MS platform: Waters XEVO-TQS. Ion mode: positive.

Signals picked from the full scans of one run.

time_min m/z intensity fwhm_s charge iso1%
6.10 147.608 2.1e6 7 - -
6.10 202.908 2.0e6 9 - -
6.12 139.223 2.7e6 27 - -
6.12 147.672 2.5e6 10 - -
6.12 206.877 2.5e6 11 - -
6.12 217.181 2.4e6 10 - -
6.12 177.818 2.2e6 9 - -
6.13 191.771 3.1e6 37 - -
6.13 139.863 3.1e6 6 - -
6.13 288.803 2.4e6 13 - -
6.15 128.150 2.7e6 29 - -
6.15 138.071 2.3e6 9 - -
6.15 88.915 2.1e6 9 - -
6.15 88.979 2.1e6 11 - -
6.17 129.878 3.9e6 20 - -
6.17 207.005 3.4e6 14 - -
6.17 177.882 2.1e6 5 - -
6.17 164.377 1.9e6 7 - -
6.18 137.943 3.3e6 24 - -
6.18 176.090 3.2e6 73 - -
6.18 166.937 2.8e6 10 - -
6.18 129.558 2.8e6 15 - -
6.18 183.899 2.3e6 7 - -
6.18 147.352 2.3e6 5 - -
6.20 130.070 2.9e6 17 - -
6.20 132.695 2.7e6 13 - -
6.20 137.751 2.7e6 6 - -
6.20 175.450 2.4e6 13 - -
6.20 140.055 2.4e6 11 - -
6.20 137.623 2.2e6 4 - -
6.20 124.822 2.1e6 5 - -
6.22 132.759 2.9e6 24 - -
6.22 175.578 2.7e6 31 - -
6.22 124.950 2.4e6 13 - -
6.22 288.867 2.3e6 10 - -
6.22 223.006 1.9e6 8 - -
6.23 132.631 3.3e6 54 - -
6.23 149.336 3.1e6 44 - -
6.23 191.387 3.0e6 20 - -
6.23 176.346 2.9e6 13 - -
